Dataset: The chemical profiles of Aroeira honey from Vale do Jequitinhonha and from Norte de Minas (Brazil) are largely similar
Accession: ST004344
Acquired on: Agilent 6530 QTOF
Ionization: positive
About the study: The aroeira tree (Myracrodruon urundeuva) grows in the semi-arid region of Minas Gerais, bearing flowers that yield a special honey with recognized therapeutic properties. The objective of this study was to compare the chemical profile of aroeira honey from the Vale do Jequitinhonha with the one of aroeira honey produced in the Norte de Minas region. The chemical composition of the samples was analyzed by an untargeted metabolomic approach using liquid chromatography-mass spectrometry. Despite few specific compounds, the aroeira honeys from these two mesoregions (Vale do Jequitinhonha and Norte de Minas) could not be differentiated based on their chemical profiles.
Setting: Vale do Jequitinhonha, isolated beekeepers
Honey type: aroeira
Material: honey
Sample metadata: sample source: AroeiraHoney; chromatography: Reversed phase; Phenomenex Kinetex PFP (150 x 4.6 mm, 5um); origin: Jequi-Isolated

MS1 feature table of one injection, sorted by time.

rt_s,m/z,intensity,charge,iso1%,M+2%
71,110.007,1.2e3,-,-,-
71,111.045,1.5e3,-,-,-
71,105.070,9.4e2,-,-,-
71,263.236,9.3e2,-,-,-
72,129.055,1.5e3,-,-,-
72,114.066,1.5e3,-,-,-
72,115.039,1.3e3,-,-,-
72,124.038,1.6e3,-,-,-
72,279.158,1.6e3,-,-,-
72,105.034,1.5e3,-,-,-
72,371.318,1.3e3,-,-,-
72,162.092,9.8e2,-,-,-
73,149.059,2.0e3,-,-,-
73,133.064,1.4e3,-,-,-
73,392.288,1.5e3,-,-,-
74,167.034,2.2e3,-,-,-
74,419.316,1.7e3,-,-,-
74,338.342,1.3e3,-,-,-
74,311.139,1.2e3,-,-,-
74,125.023,1.2e3,-,-,-
74,273.183,1.1e3,-,-,-
75,243.942,1.0e3,-,-,-
75,188.881,9.6e2,-,-,-
75,110.071,2.1e3,-,-,-
76,309.123,1.3e3,-,-,-
76,217.108,9.4e2,-,-,-
77,445.793,1.3e3,1,38,-
77,371.314,1.3e3,-,-,-
77,331.320,1.2e3,-,-,-
78,150.112,1.6e3,-,-,-
78,309.125,1.5e3,-,-,-
79,353.306,1.1e3,-,-,-
79,243.939,9.4e2,-,-,-
79,383.156,9.3e2,-,-,-
80,311.140,9.8e2,-,-,-
80,250.086,1.6e3,-,-,-
81,152.981,1.4e3,-,-,-
81,311.135,1.0e3,-,-,-
81,134.945,9.3e2,-,-,-
82,122.097,3.4e3,-,-,-
82,109.101,1.6e3,-,-,-
82,107.069,1.4e3,-,-,-
82,329.172,1.1e3,-,-,-
82,123.118,1.0e3,-,-,-
82,120.080,9.8e2,-,-,-
82,161.060,2.7e3,-,-,-
82,393.300,1.6e3,-,-,-
82,113.059,1.4e3,-,-,-
82,273.186,1.4e3,-,-,-
82,125.926,1.4e3,-,-,-
82,371.317,1.2e3,-,-,-
83,141.002,1.9e3,-,-,-
83,297.239,1.3e3,-,-,-
83,106.972,1.5e3,-,-,-
83,167.032,1.4e3,-,-,-
83,109.029,1.3e3,-,-,-
84,179.070,1.5e3,-,-,-
84,234.150,1.5e3,-,-,-
86,133.065,1.1e3,-,-,-
86,218.931,9.9e2,-,-,-
87,104.009,2.2e3,-,-,-
87,297.240,1.4e3,-,-,-
87,126.987,1.1e3,-,-,-
88,279.159,2.4e3,-,-,-
88,309.124,1.3e3,-,-,-
89,315.158,1.1e3,-,-,-
89,102.128,1.0e3,-,-,-
90,157.007,1.3e3,-,-,-
90,220.924,1.0e3,-,-,-
90,163.037,9.2e2,-,-,-
91,217.106,1.1e3,-,-,-
91,134.942,9.3e2,-,-,-
92,174.992,1.1e3,-,-,-
92,297.243,1.0e3,-,-,-
93,234.909,1.0e3,-,-,-
93,116.931,1.3e3,-,-,-
94,230.955,9.4e2,-,-,-
95,188.881,1.1e3,-,-,-
95,127.073,9.4e2,-,-,-
95,111.044,1.5e3,-,-,-
96,110.976,1.2e3,-,-,-
96,441.801,1.1e3,-,-,-
96,198.931,1.1e3,-,-,-
97,150.112,1.4e3,-,-,-
97,194.954,1.0e3,-,-,-
97,250.086,1.3e3,-,-,-
98,132.102,1.3e3,-,-,-
98,154.975,1.2e3,-,-,-
99,110.956,1.0e3,-,-,-
100,168.952,1.2e3,-,-,-
101,118.086,2.6e3,-,-,-
101,297.239,1.1e3,-,-,-
102,152.980,1.7e3,-,-,-
102,219.048,1.0e3,-,-,-
102,122.053,1.5e3,-,-,-
102,175.919,1.4e3,-,-,-
102,353.303,1.0e3,-,-,-
102,233.138,1.0e3,-,-,-
102,129.055,9.6e2,-,-,-
103,124.965,9.8e2,-,-,-
104,271.204,9.9e2,-,-,-
104,122.968,2.1e3,-,-,-
104,441.803,1.1e3,-,-,-
104,144.102,9.4e2,-,-,-
105,100.933,1.8e3,-,-,-
105,234.909,1.2e3,-,-,-
106,122.096,2.5e3,-,-,-
106,109.945,2.4e3,-,-,-
106,441.301,9.4e2,-,-,-
107,329.172,1.3e3,-,-,-
107,192.938,9.5e2,-,-,-
107,121.029,3.6e3,-,-,-
107,113.061,1.3e3,-,-,-
107,137.966,1.3e3,-,-,-
107,309.124,1.3e3,-,-,-
107,125.927,9.2e2,-,-,-
108,105.034,1.2e3,-,-,-
109,216.940,1.1e3,-,-,-
110,140.956,3.0e3,-,-,-
110,234.149,2.0e3,-,-,-
111,154.975,1.2e3,-,-,-
111,111.043,1.0e3,-,-,-
111,219.047,9.5e2,-,-,-
111,217.108,9.6e2,-,-,-
112,392.286,1.1e3,-,-,-
112,122.950,1.0e3,-,-,-
112,168.948,1.0e3,-,-,-
112,122.053,1.7e3,-,-,-
112,198.932,1.1e3,-,-,-
112,142.948,1.1e3,-,-,-
113,315.159,1.1e3,-,-,-
113,441.296,9.2e2,-,-,-
113,166.959,2.0e3,-,-,-
113,149.058,1.7e3,-,-,-
113,279.163,1.4e3,-,-,-
113,218.933,1.4e3,-,-,-
113,243.944,9.6e2,-,-,-
114,106.973,1.4e3,-,-,-
114,371.317,1.0e3,-,-,-
114,309.121,1.2e3,-,-,-
115,111.044,1.3e3,-,-,-
115,102.944,1.2e3,-,-,-
115,113.000,1.2e3,-,-,-
115,297.241,1.0e3,-,-,-
115,132.004,1.1e3,-,-,-
115,220.922,9.8e2,-,-,-
116,132.101,1.2e3,-,-,-
116,142.906,9.5e2,-,-,-
116,250.881,1.1e3,-,-,-
117,141.000,1.6e3,-,-,-
117,216.942,9.7e2,-,-,-
117,134.893,2.4e3,-,-,-
117,122.968,2.2e3,-,-,-
118,140.957,3.5e3,-,-,-
118,109.945,1.7e3,-,-,-
118,157.007,1.0e3,-,-,-
119,207.032,1.0e3,-,-,-
119,135.080,1.0e3,-,-,-
119,160.113,9.5e2,-,-,-
119,124.040,1.1e3,-,-,-
120,234.147,2.2e3,-,-,-
120,198.930,1.1e3,-,-,-
120,240.942,2.6e3,-,-,-
120,241.944,2.2e3,-,-,-
120,188.880,1.1e3,-,-,-
120,223.062,9.9e2,-,-,-
120,104.959,9.2e2,-,-,-
121,244.942,2.1e3,-,-,-
121,193.930,1.5e3,-,-,-
121,124.962,1.1e3,-,-,-
121,109.028,9.5e2,-,-,-
121,154.974,9.4e2,-,-,-
122,141.003,1.7e3,-,-,-
122,122.948,1.5e3,-,-,-
122,137.963,1.1e3,-,-,-
122,243.941,9.7e2,-,-,-
123,234.148,1.9e3,-,-,-
123,175.920,1.4e3,-,-,-
123,141.957,1.2e3,-,-,-
123,234.908,1.1e3,-,-,-
123,112.956,1.3e3,-,-,-
124,218.929,1.5e3,-,-,-
124,311.139,1.2e3,-,-,-
125,128.024,1.0e3,-,-,-
125,168.953,9.6e2,-,-,-
125,143.969,3.1e3,-,-,-
125,127.024,2.7e3,-,-,-
125,234.935,2.4e3,-,-,-
125,122.096,2.4e3,-,-,-
125,112.970,2.2e3,-,-,-
125,329.172,1.6e3,-,-,-
125,143.056,1.4e3,-,-,-
125,173.934,1.3e3,-,-,-
125,242.101,1.1e3,-,-,-
125,148.952,1.1e3,-,-,-
125,132.903,1.0e3,-,-,-
125,250.913,1.0e3,-,-,-
126,184.962,3.3e3,-,-,-
126,183.964,3.1e3,-,-,-
126,188.917,2.3e3,-,-,-
126,172.875,2.1e3,-,-,-
126,194.927,1.9e3,-,-,-
126,116.996,1.7e3,-,-,-
126,108.962,1.7e3,-,-,-
126,393.297,1.7e3,-,-,-
126,110.976,1.4e3,-,-,-
126,315.158,1.4e3,-,-,-
126,145.014,1.4e3,-,-,-
126,113.059,1.1e3,-,-,-
126,129.021,1.1e3,-,-,-
126,226.902,9.2e2,-,-,-
126,101.977,3.5e3,-,-,-
126,112.007,3.4e3,-,-,-
126,146.960,3.2e3,-,-,-
126,100.955,2.0e3,-,-,-
126,214.917,1.8e3,-,-,-
126,181.903,1.6e3,-,-,-
126,224.909,1.2e3,-,-,-
126,192.934,1.2e3,-,-,-
126,179.905,1.2e3,-,-,-
126,309.124,1.2e3,-,-,-
126,129.004,1.1e3,-,-,-
126,174.991,9.9e2,-,-,-
126,126.965,9.4e2,-,-,-
127,249.047,1.5e3,-,-,-
127,167.961,1.2e3,-,-,-
127,154.907,1.1e3,-,-,-
127,168.895,1.1e3,-,-,-
127,178.881,9.9e2,-,-,-
127,250.086,9.7e2,-,-,-
127,172.872,2.1e3,-,-,-
127,116.931,1.8e3,-,-,-
127,234.872,1.6e3,-,-,-
127,107.068,1.1e3,-,-,-
127,127.072,9.4e2,-,-,-
128,150.947,1.5e3,-,-,-
128,273.184,1.3e3,-,-,-
128,353.300,9.3e2,-,-,-
128,141.960,1.4e3,-,-,-
128,180.977,1.2e3,-,-,-
128,297.240,1.2e3,-,-,-
128,257.190,9.3e2,-,-,-
129,193.929,1.6e3,-,-,-
129,198.932,1.1e3,-,-,-
129,105.036,9.4e2,-,-,-
129,118.086,1.9e3,-,-,-
129,150.112,1.2e3,-,-,-
129,179.070,1.1e3,-,-,-
129,154.976,1.1e3,-,-,-
129,113.001,1.0e3,-,-,-
129,216.124,9.7e2,-,-,-
130,129.055,1.2e3,-,-,-
130,233.135,9.6e2,-,-,-
130,175.919,1.2e3,-,-,-
130,127.039,9.4e2,-,-,-
131,122.968,2.7e3,-,-,-
131,279.160,1.8e3,-,-,-
131,301.195,9.5e2,-,-,-
131,122.097,2.4e3,-,-,-
131,123.117,1.1e3,-,-,-
131,441.800,1.0e3,-,-,-
131,157.009,9.5e2,-,-,-
132,124.042,1.1e3,-,-,-
132,274.140,3.3e3,-,-,-
132,256.129,1.1e3,-,-,-
133,961.966,1.4e3,-,-,-
133,430.244,3.4e3,-,-,-
134,196.876,1.9e3,-,-,-
134,124.924,3.0e3,-,-,-
134,960.969,2.4e3,-,-,-
134,266.843,2.1e3,-,-,-
134,190.912,1.7e3,-,-,-
134,272.979,1.6e3,-,-,-
134,432.769,1.2e3,-,-,-
135,292.845,2.6e3,-,-,-
135,282.816,2.4e3,-,-,-
135,116.890,1.2e3,-,-,-
135,214.850,1.7e3,-,-,-
135,431.240,1.5e3,-,-,-
136,457.272,2.2e3,1,31,-
136,369.277,1.0e3,-,-,-
137,202.068,2.9e3,-,-,-
137,409.273,2.3e3,-,-,-
137,246.095,2.1e3,-,-,-
137,391.289,1.1e3,-,-,-
138,288.109,2.6e3,-,-,-
138,356.087,1.9e3,-,-,-
138,345.147,1.6e3,-,-,-
138,100.932,1.3e3,-,-,-
138,149.048,1.1e3,-,-,-
138,190.098,3.6e3,-,-,-
138,340.113,2.4e3,-,-,-
138,128.951,2.4e3,-,-,-
138,349.161,2.0e3,-,-,-
138,266.126,1.5e3,-,-,-
138,158.082,1.5e3,-,-,-
139,312.130,3.1e3,-,-,-
139,386.168,2.2e3,-,-,-
139,111.055,2.2e3,-,-,-
139,254.117,1.9e3,-,-,-
139,315.060,1.7e3,-,-,-
139,121.030,1.5e3,-,-,-
139,481.187,1.1e3,-,-,-
139,122.060,1.0e3,-,-,-
139,100.958,1.0e3,-,-,-
139,277.103,9.7e2,-,-,-
139,131.930,2.3e3,-,-,-
139,120.954,2.0e3,-,-,-
139,152.072,1.9e3,-,-,-
139,152.903,1.9e3,-,-,-
139,309.127,1.7e3,-,-,-
139,276.108,1.3e3,-,-,-
139,193.930,1.2e3,-,-,-
139,175.920,1.0e3,-,-,-
139,137.964,9.4e2,-,-,-
140,138.964,2.3e3,-,-,-
140,168.077,2.3e3,-,-,-
140,244.941,1.7e3,-,-,-
140,391.284,1.5e3,-,-,-
140,122.969,1.4e3,-,-,-
140,133.927,1.3e3,-,-,-
140,122.946,9.2e2,-,-,-
140,140.957,1.8e3,-,-,-
140,170.083,1.4e3,-,-,-
140,279.159,1.0e3,-,-,-
141,134.893,2.0e3,-,-,-
141,104.009,1.5e3,-,-,-
141,112.955,1.4e3,-,-,-
141,334.088,1.3e3,-,-,-
141,166.960,1.2e3,-,-,-
141,329.171,9.6e2,-,-,-
141,413.267,2.6e3,-,-,-
141,302.143,2.4e3,-,-,-
141,125.035,1.7e3,-,-,-
141,301.019,1.5e3,-,-,-
141,445.798,1.4e3,-,-,-
141,141.001,1.4e3,-,-,-
141,280.995,1.3e3,-,-,-
141,152.980,1.0e3,-,-,-
142,150.113,2.0e3,-,-,-
142,288.115,1.3e3,-,-,-
142,181.097,1.3e3,-,-,-
142,382.152,1.2e3,-,-,-
142,212.095,1.1e3,-,-,-
142,311.139,9.3e2,-,-,-
143,244.120,3.4e3,-,-,-
143,180.975,2.1e3,-,-,-
143,118.086,2.1e3,-,-,-
143,189.016,1.9e3,-,-,-
143,124.086,1.9e3,-,-,-
143,404.094,1.6e3,-,-,-
143,144.980,1.5e3,-,-,-
143,279.042,1.5e3,-,-,-
143,132.103,1.4e3,-,-,-
143,356.156,1.4e3,-,-,-
143,239.017,1.3e3,-,-,-
143,299.083,1.2e3,-,-,-
143,215.013,1.0e3,-,-,-
143,351.214,1.0e3,-,-,-
143,316.994,3.5e3,-,-,-
143,332.967,3.0e3,-,-,-
143,174.076,2.9e3,-,-,-
143,437.055,2.5e3,-,-,-
143,427.193,2.3e3,-,-,-
143,130.993,2.1e3,-,-,-
143,428.179,2.1e3,-,-,-
143,923.012,2.0e3,-,-,-
143,458.187,2.0e3,-,-,-
143,368.156,1.8e3,-,-,-
143,218.104,1.8e3,-,-,-
143,388.122,1.6e3,-,-,-
143,314.135,1.5e3,-,-,-
143,481.077,1.4e3,-,-,-
143,254.112,1.4e3,-,-,-
143,254.994,1.4e3,-,-,-
143,412.183,1.1e3,-,-,-
143,102.998,1.0e3,-,-,-
144,508.165,3.6e3,-,-,-
144,229.030,3.6e3,-,-,-
144,234.990,3.4e3,-,-,-
144,220.116,3.4e3,-,-,-
144,363.176,3.3e3,-,-,-
144,272.965,3.1e3,-,-,-
144,260.112,2.8e3,-,-,-
144,259.040,2.8e3,-,-,-
144,348.129,2.7e3,-,-,-
144,154.134,2.4e3,-,-,-
144,202.108,2.0e3,-,-,-
144,440.175,1.9e3,-,-,-
144,212.926,1.7e3,-,-,-
144,171.023,1.5e3,-,-,-
144,320.133,1.4e3,-,-,-
144,272.123,1.4e3,-,-,-
144,154.087,1.3e3,-,-,-
144,442.193,1.3e3,-,-,-
144,236.992,1.3e3,-,-,-
144,185.027,1.2e3,-,-,-
144,488.198,1.1e3,-,-,-
144,295.012,3.7e3,-,-,-
144,126.949,3.6e3,-,-,-
